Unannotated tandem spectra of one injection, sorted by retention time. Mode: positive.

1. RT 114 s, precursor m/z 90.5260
79.0180	100
86.0421	10
88.0006	24
88.0231	74
88.0697	48

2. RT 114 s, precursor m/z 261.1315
107.0919	19
143.9983	30
162.0041	25
172.0941	18
177.0033	26
179.0007	25
180.0145	19
185.0493	28
193.1359	21
203.0313	25
218.9420	27
235.9706	20
246.9216	25
261.1288	100

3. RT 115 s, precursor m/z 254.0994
89.0613	44
123.1142	30
152.9680	32
172.0985	72
173.1037	39
177.0351	52
194.0848	35
208.9562	33
209.0022	32
213.1443	50
236.9336	34
239.1469	60
246.0289	39
254.0973	100

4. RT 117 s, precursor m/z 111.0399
78.0012	27
79.0265	45
86.8926	3
87.0008	32
88.0237	52
95.0931	11
97.0284	100
99.0137	52
106.0350	32
107.0138	28
109.0161	24

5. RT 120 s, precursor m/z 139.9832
80.9470	14
84.9558	12
97.9607	14
98.9553	19
98.9871	12
106.0228	19
115.9703	14
116.9665	37
117.9654	15
121.9704	18
126.9560	10
129.0253	11
131.9756	14
139.9828	100

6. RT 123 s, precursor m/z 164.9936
82.9411	60
84.9595	63
96.9617	53
119.9735	51
123.9653	100
124.0339	55
124.0848	54
125.9901	40
130.8452	73
147.9690	36
149.9734	58
152.9881	51
157.9834	59
159.9889	45

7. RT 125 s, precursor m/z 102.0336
79.0171	95
82.0740	20
84.9610	40
88.0227	89
88.9619	4
97.0291	100
100.0316	39

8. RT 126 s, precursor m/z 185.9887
84.9593	79
125.9906	67
133.1061	64
139.9588	60
145.9272	59
145.9705	100
157.9980	56
161.9800	58
163.1181	59
166.9892	59
167.9852	59
177.0218	62
181.1324	66
181.9467	74

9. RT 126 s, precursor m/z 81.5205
79.0176	100

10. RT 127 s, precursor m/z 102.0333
79.0168	80
84.9571	21
88.0238	100
91.0272	23
97.0304	33

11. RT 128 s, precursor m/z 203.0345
101.0564	66
115.9848	77
123.0878	67
143.9979	100
149.0007	46
155.9952	56
160.9884	57
162.0060	53
163.0032	56
178.9822	63
183.0023	62
183.9826	88
184.0042	51
184.9709	48

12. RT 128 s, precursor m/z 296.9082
178.9769	34
183.1395	36
187.0317	38
209.0454	36
216.8818	32
244.8952	32
257.2508	56
258.2520	38
272.8850	34
274.9165	100
274.9818	39
275.2456	34
284.9380	36
295.0815	41

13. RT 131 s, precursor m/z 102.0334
75.0119	14
79.0204	35
84.9575	9
88.0228	100
89.0257	14
91.0253	3
97.0276	52
100.0396	11

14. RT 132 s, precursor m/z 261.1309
87.0446	13
143.9965	13
199.9451	17
201.0290	12
202.9787	11
207.1468	16
218.9568	10
221.1068	13
222.9376	12
237.9508	12
238.9394	16
238.9793	17
259.2723	10
261.1311	100

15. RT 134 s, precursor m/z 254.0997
97.9920	26
109.1032	25
136.9643	31
164.0527	30
172.0957	100
175.0934	38
208.0232	25
219.1480	27
222.1456	25
224.1175	35
229.0766	26
231.9382	25
239.1606	29
247.2560	33

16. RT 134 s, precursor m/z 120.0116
79.9233	6
84.9593	100
97.0271	59
102.0561	15
106.0330	27
109.0326	26
113.9637	22

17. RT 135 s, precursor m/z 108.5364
81.9354	36
87.0046	100
88.0230	56
96.0077	58
97.0303	56
98.0136	50
100.1290	13
106.0389	9

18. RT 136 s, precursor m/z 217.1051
105.0320	13
125.9898	13
154.9910	12
173.0892	13
175.9415	12
176.9345	16
177.9886	11
193.0419	12
194.9450	49
195.0165	13
199.0632	12
212.9469	11
214.0188	14
217.1048	100

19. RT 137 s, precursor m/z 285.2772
103.0729	65
115.0871	88
129.9617	92
143.0688	92
226.0712	62
236.0712	80
240.8638	63
243.1681	100
250.0995	93
252.8488	63
252.9436	67
262.0743	73
267.1454	67
267.9259	68

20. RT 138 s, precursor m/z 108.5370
87.0059	56
97.0279	100
106.0331	67

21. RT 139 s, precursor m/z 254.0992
99.1248	34
129.0700	21
133.0829	35
163.0583	32
167.9770	32
172.0963	100
175.0985	24
183.0638	27
186.0186	34
194.0070	22
214.9212	27
237.1322	29
239.1498	34
254.0970	60

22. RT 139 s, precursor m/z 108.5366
79.0157	91
87.0074	96
88.0210	100
90.9474	64
92.0504	70
98.9843	87
106.0348	76

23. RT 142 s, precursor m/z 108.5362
86.0070	100
87.0074	98
90.9436	46
96.9750	63
97.0281	98
97.1238	59
98.0115	16

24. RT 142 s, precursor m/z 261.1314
107.0506	19
133.9721	19
144.9608	16
161.9811	17
162.0064	23
169.0868	25
172.9556	16
180.0136	19
199.1696	19
219.9726	28
237.9626	19
240.0219	19
257.8811	16
261.1292	100

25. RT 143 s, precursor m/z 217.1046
98.9903	17
112.0720	17
140.9908	24
158.0788	28
159.9657	33
174.9565	15
177.9832	20
192.9811	19
194.9413	34
195.0498	21
196.0117	22
198.9537	24
211.0102	21
217.1034	100

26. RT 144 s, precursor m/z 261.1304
97.9899	30
101.0622	31
143.9930	34
152.9827	28
178.9953	27
180.0155	26
193.9130	25
203.0320	27
204.0295	25
219.1714	24
222.0269	37
239.9420	22
256.0741	25
261.1316	100

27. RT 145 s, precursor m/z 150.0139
89.0612	78
97.9918	95
107.9596	100
128.0218	100
131.1109	93
132.0037	61
146.0279	85
150.0162	69

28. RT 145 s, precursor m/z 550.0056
320.9235	72
329.7812	74
440.6989	79
442.4787	78
443.5374	88
458.3774	94
459.0247	74
485.6609	88
519.0077	100
526.9932	88
538.5124	72
539.5048	78
539.8004	93
543.9658	76

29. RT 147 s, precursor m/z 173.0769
88.0117	30
119.0232	38
127.9678	27
131.9317	48
132.0036	78
137.9780	34
149.0513	47
149.9362	26
150.0141	17
161.0033	55
161.0234	27
173.0752	100

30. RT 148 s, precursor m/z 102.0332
79.0177	56
84.9601	10
85.0308	12
87.9913	3
88.0230	100
89.0219	9
91.0316	17
91.0727	3
97.0284	26
98.0254	2
99.0260	9
99.9302	3
100.0376	30

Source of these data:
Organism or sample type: Homo sapiens
MS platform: maXis
Preparation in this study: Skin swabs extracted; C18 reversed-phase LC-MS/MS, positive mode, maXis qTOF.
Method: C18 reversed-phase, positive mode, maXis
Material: skin swab
Title: Skin of the Hadza - C18-LC-MS/MS Positive Polarity
Accession: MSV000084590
